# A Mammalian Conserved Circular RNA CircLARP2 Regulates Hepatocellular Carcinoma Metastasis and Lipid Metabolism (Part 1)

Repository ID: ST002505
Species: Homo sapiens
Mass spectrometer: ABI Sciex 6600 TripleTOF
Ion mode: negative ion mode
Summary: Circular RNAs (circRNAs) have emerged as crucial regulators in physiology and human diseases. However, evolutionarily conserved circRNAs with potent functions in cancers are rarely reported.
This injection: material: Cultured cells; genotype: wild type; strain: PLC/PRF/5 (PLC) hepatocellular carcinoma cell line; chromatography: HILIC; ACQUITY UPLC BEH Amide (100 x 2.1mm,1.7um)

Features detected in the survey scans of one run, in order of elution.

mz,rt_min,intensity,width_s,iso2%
250.143,0.02,1.7e3,1,-
248.973,0.03,2.6e3,1,-
666.061,0.04,1.0e3,4,-
220.146,0.04,2.0e3,8,-
183.007,0.04,1.2e3,2,-
265.146,0.05,2.0e3,12,-
213.184,0.06,1.2e3,2,-
183.003,0.06,1.2e3,2,-
401.892,0.06,1.1e3,3,-
223.027,0.07,1.2e3,21,-
248.972,0.09,2.7e3,14,-
250.141,0.09,1.8e3,2,-
183.004,0.09,1.3e3,11,-
122.033,0.09,1.0e3,2,-
255.231,0.09,3.1e3,10,-
239.127,0.12,1.3e3,6,-
152.034,0.14,1.6e3,19,-
283.259,0.15,1.6e3,6,-
119.947,0.16,1.1e3,17,-
158.126,0.17,1.4e3,4,-
135.045,0.17,9.9e2,17,-
219.173,0.19,1.4e3,8,-
135.968,0.20,2.4e3,6,-
305.080,0.20,2.3e3,4,-
283.264,0.21,2.0e3,6,-
144.110,0.21,1.0e3,6,-
141.923,0.22,1.1e3,8,-
220.145,0.24,1.7e3,7,-
122.032,0.24,1.0e3,13,-
250.140,0.24,1.5e3,3,-
401.894,0.24,1.2e3,10,-
135.971,0.26,2.9e3,11,-
213.056,0.26,3.4e3,4,-
233.153,0.26,2.9e3,14,-
255.235,0.26,2.6e3,3,-
138.021,0.26,2.6e3,5,-
220.149,0.26,1.6e3,2,-
149.023,0.27,1.1e3,21,-
172.960,0.29,1.3e3,8,-
231.944,0.29,2.2e3,8,-
239.129,0.29,1.1e3,5,-
220.145,0.29,1.8e3,8,-
213.059,0.29,1.1e3,4,-
138.019,0.30,2.6e3,11,-
185.154,0.30,3.5e3,10,-
283.265,0.31,1.9e3,9,-
172.956,0.31,1.1e3,2,-
166.014,0.31,1.2e3,21,-
664.068,0.33,1.5e3,5,-
154.949,0.33,1.3e3,7,-
84.951,0.34,5.0e3,4,-
183.927,0.34,2.4e3,5,-
239.065,0.34,2.1e3,5,-
220.885,0.34,1.8e3,3,-
219.174,0.34,1.4e3,12,-
283.109,0.35,7.8e3,3,-
692.120,0.35,3.1e3,4,-
255.233,0.35,2.9e3,11,-
183.140,0.35,2.1e3,9,-
316.019,0.35,1.5e3,3,-
213.186,0.35,1.2e3,20,-
221.085,0.35,1.1e3,7,-
143.901,0.37,2.1e3,3,-
158.126,0.37,1.8e3,18,-
329.144,0.37,1.4e3,3,-
154.946,0.37,1.1e3,6,-
232.921,0.37,1.0e3,4,-
201.022,0.38,3.4e3,3,-
179.998,0.38,2.7e3,3,-
365.235,0.38,2.3e3,3,-
369.043,0.38,2.1e3,5,-
257.046,0.38,2.1e3,4,-
107.050,0.38,2.1e3,6,-
148.029,0.38,1.2e3,5,-
435.099,0.38,1.1e3,5,-
323.201,0.38,1.1e3,4,-
93.032,0.38,9.6e2,5,-
213.151,0.39,8.8e3,5,-
321.209,0.39,6.4e3,4,-
337.057,0.39,6.1e3,4,-
172.992,0.39,5.5e3,5,-
387.180,0.39,4.8e3,4,-
197.019,0.39,4.7e3,5,-
79.957,0.39,3.2e3,7,-
553.284,0.39,2.5e3,2,-
550.280,0.39,1.9e3,3,-
463.299,0.39,1.4e3,5,-
387.086,0.39,1.3e3,2,-
257.141,0.39,1.2e3,4,-
271.984,0.39,1.1e3,4,-
186.045,0.40,4.5e3,4,-
382.238,0.40,3.5e3,5,-
203.001,0.40,3.4e3,6,-
558.262,0.40,2.6e3,3,-
248.972,0.40,2.5e3,4,-
279.068,0.40,1.7e3,3,-
373.052,0.40,1.6e3,5,-
437.254,0.40,1.5e3,5,-
188.045,0.40,1.5e3,3,-
268.066,0.40,1.2e3,5,-
438.179,0.40,1.1e3,5,-
425.255,0.41,8.6e3,3,-
431.209,0.41,5.9e3,5,11
493.259,0.41,2.0e3,4,-
468.309,0.41,1.3e3,8,-
355.055,0.41,1.1e3,6,-
345.137,0.41,9.8e2,4,-
209.083,0.41,9.8e2,3,-
424.176,0.42,6.7e3,3,-
447.088,0.42,6.5e3,3,-
213.965,0.42,4.5e3,4,-
481.297,0.42,2.9e3,4,-
407.185,0.42,2.8e3,4,-
254.069,0.42,1.7e3,3,-
476.238,0.42,1.5e3,3,-
263.130,0.42,1.4e3,4,-
417.208,0.43,5.7e3,3,-
342.196,0.43,3.9e3,3,-
114.936,0.43,3.1e3,3,-
393.172,0.43,2.6e3,3,-
687.375,0.43,1.8e3,3,-
674.365,0.43,1.4e3,2,-
226.016,0.43,1.2e3,5,-
613.324,0.43,1.2e3,4,-
212.004,0.44,7.5e3,9,-
396.147,0.44,4.7e3,5,-
513.311,0.44,3.3e3,3,-
519.263,0.44,2.8e3,3,-
416.042,0.44,2.1e3,8,-
383.142,0.44,1.9e3,7,-
338.136,0.44,1.5e3,4,-
324.166,0.44,1.2e3,5,-
153.022,0.45,7.4e3,7,-
277.016,0.45,4.9e3,7,-
346.173,0.45,4.9e3,4,-
562.576,0.45,2.9e3,3,-
382.126,0.45,1.8e3,4,-
369.127,0.45,1.7e3,3,-
323.167,0.45,1.6e3,5,-
821.483,0.45,1.4e3,5,-
568.353,0.45,1.4e3,5,-
68.786,0.47,6.0e3,6,-
671.268,0.47,4.5e3,2,-
818.494,0.47,4.3e3,6,-
696.316,0.47,2.8e3,4,-
283.108,0.48,7.1e3,7,-
459.324,0.48,6.6e3,5,-
467.304,0.48,6.3e3,3,-
226.978,0.48,5.4e3,3,-
112.638,0.48,3.9e3,5,-
270.927,0.48,1.7e3,5,-
249.961,0.48,1.4e3,5,-
360.191,0.48,1.4e3,4,-
132.867,0.49,7.9e3,4,-
233.156,0.49,3.9e3,10,-
155.874,0.49,3.0e3,3,-
134.893,0.49,2.8e3,5,-
569.244,0.49,2.5e3,5,-
136.865,0.49,2.4e3,3,-
157.869,0.49,2.3e3,3,-
508.280,0.49,2.3e3,5,-
673.281,0.49,2.1e3,4,-
245.923,0.49,2.0e3,5,-
134.865,0.50,7.0e3,3,-
655.424,0.50,3.0e3,5,-
123.902,0.50,2.1e3,7,-
404.269,0.50,2.1e3,3,-
247.922,0.50,1.9e3,3,-
125.899,0.50,1.9e3,3,-
146.906,0.50,1.6e3,6,-
232.043,0.51,7.3e3,3,-
580.337,0.51,5.4e3,3,-
301.164,0.51,4.1e3,4,-
114.935,0.51,3.5e3,6,-
198.007,0.51,3.3e3,5,-
355.196,0.51,3.2e3,3,-
275.168,0.51,2.6e3,5,-
572.481,0.51,2.1e3,3,-
252.071,0.51,2.0e3,5,-
188.984,0.51,2.0e3,3,-
119.946,0.51,1.2e3,4,-
282.377,0.52,3.7e3,6,-
397.226,0.52,3.7e3,3,-
319.231,0.52,3.2e3,4,-
186.114,0.52,2.4e3,3,-
291.199,0.53,7.8e3,3,-
183.141,0.53,5.4e3,4,-
100.933,0.53,3.3e3,3,-
124.990,0.53,3.2e3,3,-
396.274,0.53,2.3e3,3,-
217.017,0.53,2.1e3,5,-
152.035,0.53,2.0e3,7,-
96.959,0.54,7.2e3,3,-
66.960,0.54,7.1e3,4,-
213.187,0.54,4.3e3,7,-
301.219,0.54,2.7e3,4,-
135.970,0.54,1.9e3,3,-
197.152,0.54,1.0e3,4,-
641.570,0.56,8.0e3,4,-
79.956,0.56,4.8e3,5,-
447.131,0.56,2.6e3,5,-
211.134,0.56,1.2e3,7,-
185.152,0.57,7.4e3,5,-
220.147,0.57,7.2e3,5,-
254.439,0.57,7.0e3,2,-
213.184,0.57,6.9e3,6,-
449.269,0.57,5.4e3,3,-
278.185,0.57,4.2e3,5,-
351.262,0.57,4.1e3,2,-
299.256,0.57,3.5e3,3,-
797.542,0.57,2.5e3,3,-
172.142,0.57,1.3e3,7,-
749.534,0.58,7.2e3,3,-
849.595,0.58,2.4e3,5,-
829.565,0.58,1.2e3,4,-
772.529,0.59,7.0e3,6,-
762.515,0.59,6.4e3,3,-
768.551,0.59,5.7e3,4,-
842.584,0.59,3.4e3,4,-
720.494,0.59,3.3e3,5,-
731.542,0.59,3.0e3,4,-
141.017,0.59,1.7e3,36,-
727.544,0.59,1.6e3,5,-
808.551,0.59,1.6e3,3,-
869.547,0.59,1.5e3,4,-
786.516,0.59,9.6e2,5,-
792.553,0.60,5.7e3,4,-
738.510,0.60,5.5e3,5,-
700.528,0.60,5.1e3,3,-
690.505,0.60,4.1e3,4,-
702.537,0.60,4.1e3,4,-
672.496,0.60,2.3e3,3,-
698.505,0.60,2.0e3,6,-
806.564,0.60,1.9e3,4,-
737.506,0.60,1.9e3,3,-
831.482,0.60,1.2e3,5,-
509.285,0.61,4.6e3,3,-
671.462,0.61,1.1e3,4,-
126.903,0.62,2.1e3,5,-
287.139,0.63,5.7e3,4,-
267.169,0.63,9.8e2,4,-
365.116,0.65,6.6e3,4,-
110.957,0.65,3.0e3,10,-
673.529,0.65,2.9e3,3,-
506.288,0.65,2.8e3,3,-
832.614,0.65,2.1e3,5,-
528.267,0.65,1.7e3,3,-
726.534,0.65,1.6e3,3,-
242.178,0.65,1.1e3,7,-
813.538,0.65,1.0e3,4,-
378.149,0.65,9.6e2,6,-
685.525,0.66,5.3e3,3,-
736.524,0.66,5.0e3,3,-
616.469,0.66,2.6e3,3,-
885.552,0.66,1.4e3,11,-
882.593,0.66,9.7e2,3,-
146.965,0.67,5.4e3,20,-
63.993,0.67,5.1e3,10,-
340.204,0.67,4.6e3,5,-
62.985,0.67,3.5e3,6,-
957.795,0.67,1.3e3,3,-
282.381,0.67,1.2e3,10,-
345.148,0.67,1.1e3,11,-
62.373,0.67,1.0e3,7,-
253.214,0.68,5.3e3,4,-
390.288,0.68,4.1e3,7,-
613.539,0.68,3.4e3,3,-
269.249,0.68,2.8e3,9,-
473.278,0.68,1.8e3,14,-
164.019,0.68,1.8e3,11,-
207.009,0.68,1.7e3,5,-
534.458,0.68,1.4e3,5,-
297.149,0.68,1.3e3,9,-
369.904,0.68,1.3e3,4,-
125.897,0.68,1.2e3,13,-
641.570,0.68,1.0e3,4,-
279.233,0.69,5.2e3,10,-
265.149,0.69,4.4e3,9,-
253.218,0.69,4.4e3,8,-
265.011,0.69,3.2e3,13,-
561.486,0.69,3.1e3,5,-
338.241,0.69,1.9e3,6,-
254.436,0.69,1.9e3,6,-
116.072,0.69,1.8e3,4,-
666.065,0.69,1.3e3,11,-
223.031,0.69,9.6e2,5,-
79.957,0.70,3.4e3,20,-
311.168,0.70,3.2e3,11,-
233.154,0.70,2.5e3,9,-
225.186,0.70,2.1e3,4,-
472.006,0.70,1.7e3,3,-
311.289,0.70,1.5e3,7,-
465.296,0.70,1.4e3,8,-
337.308,0.70,1.3e3,7,-
134.865,0.70,1.1e3,10,-
410.236,0.70,1.0e3,5,-
767.526,0.70,1.0e3,5,-
172.039,0.70,1.0e3,7,-
383.052,0.70,9.8e2,3,-
325.181,0.71,4.4e3,11,-
265.146,0.71,3.7e3,19,-
213.184,0.71,3.5e3,7,-
155.062,0.71,2.5e3,34,-
137.024,0.71,2.3e3,7,-
171.012,0.71,2.1e3,7,-
240.131,0.71,2.0e3,6,-
353.204,0.71,1.9e3,10,-
419.330,0.71,1.7e3,11,-
256.031,0.71,1.5e3,5,-
436.352,0.71,1.4e3,3,-
351.216,0.71,1.2e3,7,-
666.054,0.71,1.2e3,26,-
375.241,0.71,1.0e3,4,-
197.016,0.71,1.0e3,5,-
195.139,0.72,8.2e3,6,-
388.253,0.72,7.1e3,6,-
365.265,0.72,3.2e3,9,-
155.060,0.72,2.4e3,7,-
375.025,0.72,1.6e3,5,-
242.174,0.72,1.1e3,7,-
263.021,0.73,3.3e3,7,-
362.233,0.73,2.8e3,6,-
566.347,0.73,1.2e3,4,-
386.236,0.73,1.1e3,5,-
126.905,0.73,1.0e3,9,-
197.156,0.73,1.0e3,6,-
185.154,0.74,7.6e3,5,-
539.333,0.74,5.8e3,3,-
269.211,0.74,1.6e3,6,-
429.018,0.74,1.3e3,5,-
211.132,0.74,1.1e3,15,-
352.218,0.74,1.1e3,4,-
323.220,0.74,1.0e3,4,-
239.065,0.74,1.0e3,7,-
135.971,0.76,2.9e3,35,-
415.321,0.76,2.4e3,5,-
393.279,0.76,2.3e3,7,-
95.951,0.76,2.1e3,8,-
273.124,0.76,1.3e3,5,-
166.014,0.76,1.3e3,20,-
515.427,0.77,4.5e3,4,9
435.342,0.77,4.0e3,4,-
183.138,0.77,3.8e3,38,-
487.400,0.77,2.0e3,3,-
169.123,0.77,1.9e3,9,-
687.551,0.77,1.8e3,7,-
152.035,0.77,1.6e3,14,-
223.025,0.77,1.2e3,5,-
463.378,0.78,2.3e3,8,-
156.640,0.78,2.2e3,7,-
242.100,0.78,1.3e3,3,-
213.187,0.78,1.3e3,5,-
123.901,0.78,1.1e3,13,-
156.636,0.79,2.1e3,7,-
742.539,0.79,1.5e3,25,-
183.004,0.79,1.2e3,23,-
215.082,0.79,1.1e3,6,-
181.038,0.80,1.1e3,5,-
217.060,0.80,1.1e3,5,-
181.994,0.80,1.1e3,12,-
356.061,0.80,1.0e3,7,-
309.170,0.81,4.4e3,9,-
172.041,0.81,2.0e3,9,-
146.025,0.81,1.6e3,13,-
297.241,0.81,1.5e3,8,-
340.205,0.81,1.5e3,5,-
240.130,0.81,1.5e3,3,-
219.174,0.82,1.4e3,23,-
165.058,0.82,1.1e3,24,-
818.594,0.83,1.6e3,21,-
297.245,0.83,1.3e3,7,-
166.048,0.83,1.2e3,17,-
233.152,0.85,2.7e3,5,-
433.329,0.85,1.4e3,10,-
774.540,0.85,1.2e3,19,-
94.980,0.85,1.0e3,43,-
285.272,0.85,9.9e2,5,-
438.024,0.86,2.1e3,16,-
223.029,0.86,1.4e3,49,-
85.029,0.86,1.2e3,16,-
355.053,0.87,3.7e3,7,-
352.033,0.87,9.7e2,19,-
199.133,0.88,1.6e3,16,-
209.154,0.88,1.2e3,8,-
119.947,0.88,1.0e3,13,-
214.032,0.89,2.8e3,20,-
744.555,0.89,2.4e3,29,-
773.540,0.89,1.8e3,18,-
187.012,0.89,1.7e3,12,-
282.108,0.89,1.1e3,8,-
166.051,0.89,1.0e3,14,-
131.060,0.90,1.5e3,6,-
310.169,0.90,1.0e3,8,-
185.119,0.90,9.9e2,5,-
211.058,0.91,2.0e3,9,-
773.531,0.91,1.7e3,12,-
351.031,0.93,3.4e3,20,-
770.579,0.93,1.0e3,5,-
277.146,0.95,4.3e3,10,-
163.896,0.95,2.0e3,25,-
